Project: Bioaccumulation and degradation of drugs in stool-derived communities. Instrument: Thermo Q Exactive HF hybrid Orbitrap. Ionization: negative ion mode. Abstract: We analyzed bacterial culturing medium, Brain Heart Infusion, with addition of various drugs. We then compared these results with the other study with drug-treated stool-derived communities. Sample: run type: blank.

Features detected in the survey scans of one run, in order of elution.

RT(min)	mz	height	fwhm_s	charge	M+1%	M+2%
2.95	173.1038	2.1e5	3	-	-	-
2.95	398.0842	1.4e5	2	-	-	-
2.95	368.0948	1.0e5	3	-	-	-
2.95	376.1023	8.3e4	2	-	-	-
2.95	326.0786	7.5e4	2	-	-	-
2.95	394.0660	6.0e4	2	-	-	-
2.95	420.0665	5.5e4	2	-	-	-
2.95	216.1248	5.2e4	2	-	-	-
2.95	378.0504	5.2e4	2	-	-	-
2.95	384.1108	5.2e4	2	-	-	-
2.95	238.1069	5.1e4	2	-	-	-
2.95	185.0063	4.8e4	5	-	-	-
2.95	172.9100	3.9e4	13	-	-	-
2.95	474.0791	3.7e4	2	-	-	-
2.95	119.0534	2.8e4	13	-	-	-
2.95	271.0816	2.6e4	2	-	-	-
2.95	169.0865	2.1e4	9	-	-	-
2.95	316.1233	1.7e5	3	-	-	-
2.95	154.0615	1.6e5	3	-	-	-
2.95	361.3042	1.3e5	2	-	-	-
2.95	133.0135	1.2e5	3	-	-	-
2.95	111.0079	1.2e5	4	-	-	-
2.95	88.9871	1.1e5	6	-	-	-
2.95	383.2862	9.9e4	2	-	-	-
2.95	247.1294	9.6e4	2	-	-	-
2.95	407.3097	8.0e4	2	-	-	-
2.95	277.1190	7.2e4	2	-	-	-
2.95	294.1413	7.0e4	2	-	-	-
2.95	280.0735	6.2e4	2	-	-	-
2.95	299.1009	5.8e4	2	-	-	-
2.95	265.1261	5.5e4	2	-	-	-
2.95	320.0662	5.5e4	2	-	-	-
2.95	181.1450	4.9e4	3	-	-	-
2.95	137.1195	4.6e4	2	-	-	-
2.95	241.0918	4.4e4	3	-	-	-
2.95	357.1372	4.1e4	2	-	-	-
2.95	163.1212	3.7e4	2	-	-	-
2.96	147.0292	2.2e5	3	-	-	-
2.96	362.8757	1.3e5	5	1	23	-
2.96	286.9510	1.0e5	2	-	-	-
2.96	243.1439	7.4e4	2	-	-	-
2.96	196.9024	4.2e4	4	-	-	-
2.96	149.0071	4.0e4	4	-	-	-
2.96	130.0587	3.9e4	15	-	-	-
2.96	195.0506	3.8e4	2	-	-	-
2.96	235.9534	3.6e4	3	-	-	-
2.96	267.0097	3.5e4	6	-	-	-
2.96	208.9731	3.4e4	6	-	-	-
2.96	122.0320	2.5e4	6	-	-	-
2.96	236.9989	2.4e4	5	-	-	-
2.96	126.0189	2.4e4	10	-	-	-
2.96	333.0183	2.4e4	6	-	-	-
2.96	227.1398	2.3e4	7	-	-	-
2.96	163.0242	2.1e4	2	-	-	-
2.97	221.1357	2.7e5	2	-	-	-
2.97	340.0820	2.3e5	2	-	-	-
2.97	289.1235	1.3e5	2	-	-	-
2.97	351.0506	8.9e4	2	-	-	-
2.97	236.0708	7.9e4	2	-	-	-
2.97	407.2288	7.6e4	2	-	-	-
2.97	253.0737	5.5e4	2	-	-	-
2.97	238.1259	4.7e4	2	-	-	-
2.97	403.0217	4.7e4	2	-	-	-
2.97	332.0592	3.6e4	2	-	-	-
2.97	436.2296	3.1e4	2	-	-	-
2.97	305.0232	2.6e4	10	-	-	-
2.97	297.0835	2.5e4	2	-	-	-
2.97	118.0219	2.2e4	14	-	-	-
2.97	85.0285	2.1e4	3	-	-	-
2.97	409.2297	1.3e5	2	-	-	-
2.97	367.0663	7.5e4	2	-	-	-
2.97	477.2170	6.2e4	2	-	-	-
2.97	461.2012	5.9e4	2	-	-	-
2.97	411.2250	5.2e4	2	-	-	-
2.97	283.1061	4.4e4	2	-	-	-
2.97	405.0215	4.1e4	2	-	-	-
2.97	375.0319	3.8e4	2	-	-	-
2.97	135.0292	3.2e4	2	-	-	-
2.97	529.1886	3.0e4	2	-	-	-
2.97	293.0483	2.8e4	2	-	-	-
2.97	323.0138	2.6e4	6	-	-	-
2.97	173.0814	2.6e4	6	-	-	-
2.97	373.0322	2.6e4	2	-	-	-
2.97	355.0203	2.5e4	7	-	-	-
2.97	337.0296	2.3e4	7	-	-	-
2.98	369.0668	1.2e5	3	-	-	-
2.98	353.0506	6.4e4	2	-	-	-
2.98	371.0620	5.2e4	2	-	-	-
2.98	307.0454	4.8e4	3	-	-	-
2.98	373.0103	2.3e4	2	-	-	-
2.98	421.0372	2.1e4	3	-	-	-
2.99	437.0541	4.6e4	1	-	-	-
2.99	408.8469	4.4e4	2	-	-	-
2.99	161.9348	2.6e4	8	-	-	-
2.99	112.0396	2.1e4	6	-	-	-
2.99	244.8993	2.1e4	3	-	-	-
3.00	198.8943	1.9e5	3	-	-	-
3.00	340.8601	1.1e5	3	-	-	-
3.00	342.8549	9.3e4	2	-	-	-
3.00	102.9327	8.2e4	3	-	-	-
3.00	200.8898	7.3e4	3	-	-	-
3.00	89.9248	7.0e4	4	-	-	-
3.00	92.9281	7.0e4	3	-	-	-
3.00	330.8993	5.6e4	5	-	-	-
3.00	390.8417	5.2e4	3	-	-	-
3.00	156.8997	3.9e4	4	-	-	-
3.00	336.8655	3.1e4	4	-	-	-
3.00	150.9337	3.0e4	4	-	-	-
3.00	348.8208	3.0e4	3	-	-	-
3.00	296.8713	3.0e4	4	-	-	-
3.00	344.8509	2.9e4	2	-	-	-
3.00	322.8868	2.9e4	6	-	-	-
3.00	344.8250	2.9e4	3	-	-	-
3.00	119.9234	2.9e4	6	-	-	-
3.00	346.8252	2.8e4	3	-	-	-
3.00	318.8536	2.7e4	4	-	-	-
3.00	150.9156	2.5e4	5	-	-	-
3.00	226.9089	2.3e4	6	-	-	-
3.00	414.8132	2.1e4	2	-	-	-
3.00	260.9163	2.5e5	5	-	-	-
3.00	266.8823	1.3e5	4	-	-	-
3.00	148.9383	8.3e4	3	-	-	-
3.00	196.9214	4.7e4	2	-	-	-
3.00	174.8633	4.0e4	4	-	-	-
3.00	91.9202	3.7e4	2	-	-	-
3.00	104.9281	3.7e4	3	-	-	-
3.00	188.8656	3.1e4	2	-	-	-
3.00	312.8874	2.9e4	5	-	-	-
3.00	476.8329	2.8e4	2	-	-	-
3.00	163.9129	2.6e4	4	-	-	-
3.01	328.9039	1.4e5	5	-	-	-
3.01	262.9119	1.0e5	5	-	-	-
3.01	154.9043	9.4e4	4	-	-	-
3.01	209.9187	7.0e4	3	-	-	-
3.01	136.8938	3.9e4	4	-	-	-
3.01	410.8422	3.8e4	3	-	-	-
3.01	292.9449	3.4e4	4	-	-	-
3.01	398.8866	2.9e4	4	-	-	-
3.01	298.8200	2.9e4	3	-	-	-
3.01	277.9064	2.2e4	5	-	-	-
3.01	478.8299	2.2e4	2	-	-	-
3.01	268.8779	5.1e4	5	-	-	-
3.01	61.9963	3.3e4	18	-	-	-
3.01	392.8372	3.2e4	3	-	-	-
3.01	402.8570	2.7e4	4	-	-	-
3.01	179.8915	2.1e4	2	-	-	-
3.02	334.8699	6.2e4	4	-	-	-
3.02	396.8912	5.0e4	5	-	-	-
3.02	178.8837	2.4e4	4	-	-	-
3.02	314.9268	2.3e4	4	-	-	-
3.02	182.8997	2.2e4	4	-	-	-
3.02	161.9130	4.8e4	7	-	-	-
3.02	218.8533	4.5e4	6	-	-	-
3.02	111.0078	4.5e4	2	-	-	-
3.02	286.8413	3.6e4	4	-	-	-
3.02	96.9513	2.9e4	5	-	-	-
3.02	214.9103	2.7e4	3	-	-	-
3.02	130.0602	2.6e4	2	-	-	-
3.02	113.0075	1.7e5	2	-	-	-
3.02	116.9517	7.8e4	10	-	-	-
3.03	252.9034	4.9e4	6	-	-	-
3.03	135.8940	3.3e4	5	-	-	-
3.04	174.9878	2.9e4	5	-	-	-
3.04	212.9105	1.3e5	6	-	-	-
3.04	332.8694	5.9e4	4	-	-	-
3.04	104.9530	2.7e4	5	-	-	-
3.04	208.9465	2.2e4	3	-	-	-
3.04	400.8565	2.1e4	5	-	-	-
3.04	249.9345	2.1e4	2	-	-	-
3.04	189.9312	6.8e4	8	-	-	-
3.04	111.0079	6.4e4	2	-	-	-
3.04	256.8462	3.1e4	2	-	-	-
3.04	174.8865	2.8e4	4	-	-	-
3.04	153.8679	2.5e4	4	-	-	-
3.04	196.9021	2.2e4	5	-	-	-
3.05	280.9892	4.3e4	5	-	-	-
3.05	84.9898	2.5e4	5	-	-	-
3.05	257.9192	2.3e4	4	-	-	-
3.05	213.8795	1.5e5	7	-	-	-
3.05	116.9046	7.1e4	4	-	-	-
3.05	103.9757	6.1e4	7	-	-	-
3.05	215.8765	5.4e4	7	-	-	-
3.05	145.9410	4.6e4	5	-	-	-
3.05	300.9198	3.2e4	7	-	-	-
3.05	109.0399	2.2e4	6	-	-	-
3.05	130.9917	2.1e4	8	-	-	-
3.05	178.9027	2.1e4	8	-	-	-
3.06	186.1131	2.4e4	11	-	-	-
3.06	173.0926	2.3e4	2	-	-	-
3.06	210.9497	4.0e4	4	-	-	-
3.06	165.8939	2.3e4	7	-	-	-
3.06	195.8593	2.0e4	2	-	-	-
3.07	111.0078	7.4e4	1	-	-	-
3.07	273.9424	3.7e4	3	-	-	-
3.07	193.0235	3.2e4	4	-	-	-
3.07	119.9067	3.1e4	7	-	-	-
3.07	291.8961	2.8e4	5	-	-	-
3.07	216.9186	1.1e5	2	-	-	-
3.07	186.9290	8.9e4	3	-	-	-
3.07	181.9372	8.5e4	2	-	-	-
3.07	164.9343	5.0e4	2	-	-	-
3.07	194.9365	4.1e4	2	-	-	-
3.07	154.8947	4.1e4	2	-	-	-
3.07	266.8729	3.8e4	2	-	-	-
3.07	198.8849	3.6e4	2	-	-	-
3.07	294.8619	3.0e4	3	-	-	-
3.07	154.9181	2.9e4	2	-	-	-
3.08	216.9093	2.0e5	2	-	-	-
3.08	164.9470	1.3e5	3	-	-	-
3.08	194.9276	1.2e5	1	-	-	-
3.08	98.9550	1.1e5	2	-	-	-
3.08	179.8821	9.2e4	2	-	-	-
3.08	248.9218	6.0e4	5	-	-	-
3.08	236.8777	5.7e4	2	-	-	-
3.08	163.8968	5.7e4	7	-	-	-
3.08	241.9134	3.8e4	6	-	-	-
3.08	317.8300	3.6e4	3	-	-	-
3.08	152.8943	3.5e4	2	-	-	-
3.08	310.9692	3.4e4	2	-	-	-
3.08	254.9169	3.4e4	2	-	-	-
3.08	91.0060	3.3e4	4	-	-	-
3.08	157.9306	2.5e4	7	-	-	-
3.08	270.8291	2.5e4	2	-	-	-
3.08	124.9542	2.4e4	3	-	-	-
3.08	138.9843	2.2e4	3	-	-	-
3.08	226.9178	2.2e4	2	-	-	-
3.09	264.8723	1.1e5	2	-	-	-
3.09	332.8596	4.7e4	2	-	-	-
3.09	232.9222	3.4e4	2	-	-	-
3.09	257.8191	3.0e4	2	-	-	-
3.09	316.8440	2.9e4	2	-	-	-
3.09	255.8222	2.7e4	4	-	-	-
3.09	237.8879	2.5e4	3	-	-	-
3.09	231.9953	2.3e4	7	-	-	-
3.09	310.8652	2.3e4	2	-	-	-
3.09	344.8155	2.2e4	1	-	-	-
3.09	243.1713	2.2e4	9	-	-	-
3.09	185.9468	2.1e4	4	-	-	-
3.09	255.0262	2.1e4	8	-	-	-
3.09	202.9970	2.0e4	5	-	-	-
3.09	226.9658	9.1e4	12	-	-	-
3.09	342.8145	2.8e4	2	-	-	-
3.10	618.6722	3.4e4	5	-	-	-
3.10	406.8469	3.1e4	8	-	-	-
3.10	294.9533	3.0e4	10	-	-	-
3.10	69.0051	2.8e4	16	-	-	-
3.10	240.8552	2.2e4	8	-	-	-
3.11	191.9279	3.7e4	7	-	-	-
3.11	130.9829	3.5e4	9	-	-	-
3.11	306.9082	2.5e4	9	-	-	-
3.11	281.8721	2.4e4	4	-	-	-
3.11	61.9789	2.2e4	3	-	-	-
3.11	132.8671	1.4e5	16	-	-	-
3.11	136.8623	4.7e4	9	-	-	-
3.11	175.9682	2.8e4	12	-	-	-
3.12	134.8644	9.8e4	11	-	-	-
3.12	87.9244	5.6e4	13	-	-	-
3.12	307.8561	2.7e4	8	-	-	-
3.12	113.0069	1.6e5	9	-	-	-
3.12	338.8592	7.9e4	9	-	-	-
3.12	349.8677	4.4e4	9	-	-	-
3.12	152.9039	3.7e4	12	-	-	-
3.12	192.9325	2.6e4	12	-	-	-
3.12	372.8967	2.3e4	7	-	-	-
3.12	384.8458	2.2e4	6	-	-	-
3.13	180.8991	1.8e5	18	-	-	-
3.13	394.8908	5.5e4	26	-	-	-
3.13	354.8913	4.1e4	5	-	-	-
3.13	186.9334	2.9e4	9	-	-	-
3.13	337.8611	2.4e4	9	-	-	-
3.13	304.9085	8.5e4	6	1	19	-
3.13	160.9755	7.8e4	11	-	-	-
3.13	404.8462	7.7e4	9	-	-	-
3.13	160.8414	6.3e4	19	-	-	-
3.13	210.8837	4.1e4	17	-	-	-
3.13	340.8546	2.9e4	8	-	-	-
3.13	294.8712	2.6e4	17	-	-	-
3.13	123.9013	2.4e4	3	-	-	-
3.13	358.8433	2.2e4	7	-	-	-
3.13	390.8380	2.2e4	6	-	-	-
3.13	123.0192	2.1e4	12	-	-	-
3.14	386.8414	1.6e5	9	1	23	30
3.14	197.8895	9.4e4	20	-	-	-
3.14	408.8236	7.7e4	9	-	-	-
3.14	334.8635	3.6e4	7	-	-	-
3.14	336.8588	2.5e5	10	-	-	-
3.14	207.9183	1.8e5	42	-	-	-
3.14	188.9327	1.5e5	20	-	-	-
3.14	308.8640	6.2e4	9	-	-	-
3.14	233.9299	4.9e4	12	-	-	-
3.14	342.8248	4.9e4	7	-	-	-
3.14	482.7894	3.0e4	7	-	-	-
3.14	256.9206	2.9e4	8	-	-	-
3.14	128.8773	2.7e4	14	-	-	-
3.14	474.8340	2.6e4	9	-	-	-
3.14	376.8512	2.4e4	9	-	-	-
3.14	209.9266	2.4e4	13	-	-	-
3.14	497.0532	2.3e4	2	-	-	-
3.14	164.8356	2.2e4	14	-	-	-
3.14	326.9035	1.7e5	39	-	-	-
3.14	239.9030	1.1e5	14	-	-	-
3.14	112.9810	9.1e4	13	-	-	-
3.14	348.8594	7.1e4	10	-	-	-
3.14	112.9803	6.4e4	13	-	-	-
3.14	182.8961	5.9e4	14	-	-	-
3.14	472.8338	5.5e4	9	-	-	-
3.14	276.9289	4.6e4	8	-	-	-
3.14	265.8772	3.9e4	9	-	-	-
3.14	164.0343	2.9e4	10	-	-	-
3.14	144.9586	2.7e4	27	-	-	-
3.14	326.8300	2.5e4	7	-	-	-
3.14	417.8545	2.2e4	4	-	-	-
3.15	102.9479	2.6e5	13	-	-	-
3.15	112.9632	1.7e5	1	-	-	-
3.15	187.8605	1.2e5	10	-	-	-
3.15	136.9090	9.1e4	14	-	-	-
3.15	189.8576	7.6e4	21	-	-	-
3.15	172.8673	4.9e4	16	-	-	-
3.15	224.9084	4.8e4	38	-	-	-
3.15	126.8802	4.5e4	12	-	-	-
3.15	339.8384	3.2e4	8	-	-	-
3.15	153.8993	3.0e4	7	-	-	-
3.15	128.0083	3.0e4	11	-	-	-
3.15	216.8767	2.9e4	8	-	-	-
3.15	186.8651	2.5e4	5	-	-	-
3.15	323.0138	2.2e4	6	-	-	-
3.15	230.9087	2.2e4	7	-	-	-
3.15	257.0053	2.1e4	6	-	-	-
3.15	158.0452	2.1e4	2	-	-	-
3.15	170.8702	6.6e4	17	-	-	-
3.15	162.8384	6.5e4	22	-	-	-
3.15	111.0079	5.8e4	4	-	-	-
3.15	68.9843	2.7e4	18	-	-	-
3.15	241.8989	2.6e4	5	-	-	-
3.15	376.8126	2.0e4	6	-	-	-
3.16	410.8120	2.8e4	10	-	-	-
3.16	340.8360	6.8e4	9	1	31	-
3.17	144.9426	1.0e5	15	-	-	-
3.17	190.9765	4.1e4	13	-	-	-
3.17	242.8998	3.9e4	19	-	-	-
3.17	197.9020	2.7e4	20	-	-	-
3.18	199.8865	3.6e4	8	-	-	-
3.18	138.9061	2.9e4	15	-	-	-
3.18	342.9158	2.2e4	8	-	-	-
3.18	112.9619	1.7e5	2	-	-	-
3.18	321.0180	2.2e4	4	-	-	-
3.19	111.0079	4.8e4	2	-	-	-
3.19	162.9819	2.0e4	4	-	-	-
3.19	310.8873	2.9e4	14	-	-	-
3.19	296.8196	2.8e4	8	-	-	-
3.19	140.0346	2.2e4	17	-	-	-
3.20	112.9893	6.6e4	6	-	-	-
3.20	231.8707	3.2e4	11	-	-	-
3.20	212.8815	2.9e4	16	-	-	-
3.20	238.8581	2.9e4	10	-	-	-
3.20	317.8303	2.5e4	7	-	-	-
3.20	335.8912	7.3e4	14	-	-	-
3.20	61.9783	2.4e4	10	-	-	-
3.22	112.9619	1.5e5	2	-	-	-
3.22	118.0402	2.6e4	17	-	-	-
3.22	173.0926	2.1e4	8	-	-	-
3.22	277.8766	2.3e4	15	-	-	-
3.23	326.8525	4.4e4	12	-	-	-
3.23	146.9056	2.4e4	10	-	-	-
3.23	324.8812	2.1e4	12	-	-	-
3.23	101.9800	8.5e4	41	-	-	-
3.23	103.9194	3.4e4	10	-	-	-
3.23	105.9350	2.1e4	8	-	-	-
3.23	310.9312	1.0e5	19	-	-	-
3.23	225.8971	8.5e4	16	-	-	-
3.23	111.0079	5.9e4	2	-	-	-
3.24	207.9308	1.1e5	23	-	-	-
3.24	275.8798	5.8e4	16	-	-	-
3.24	229.8741	5.3e4	20	-	-	-
3.24	310.8577	3.1e4	14	-	-	-
3.24	302.8984	2.1e4	6	-	-	-
3.24	146.0241	2.0e4	15	-	-	-
3.24	285.9087	1.1e5	14	-	-	-
3.24	130.1145	3.2e4	9	-	-	-
3.25	248.9094	4.9e4	8	-	-	-
3.25	325.8623	4.3e4	18	-	-	-
3.25	227.8941	2.9e4	20	-	-	-
3.25	185.0815	2.5e4	30	-	-	-
3.25	75.0078	1.4e5	5	-	-	-
3.25	226.9273	8.5e4	14	-	-	-
3.25	394.8394	3.2e4	12	-	-	-
3.25	145.9302	3.1e4	12	-	-	-
3.26	235.9260	2.5e5	20	-	-	-
3.26	388.8741	9.6e4	14	-	-	-
3.26	178.9485	5.7e4	12	-	-	-
3.26	288.9365	4.3e4	10	-	-	-
3.26	440.8884	2.6e4	10	-	-	-
3.27	191.9458	1.1e5	22	-	-	-
3.27	146.9606	9.5e4	8	-	-	-
3.27	246.8864	8.8e4	14	-	-	-
3.27	164.9266	7.8e4	12	-	-	-
3.27	274.9723	7.0e4	13	-	-	-
3.27	466.8166	5.6e4	10	-	-	-
3.27	316.8970	2.5e4	13	-	-	-
3.27	170.0453	2.3e4	10	-	-	-
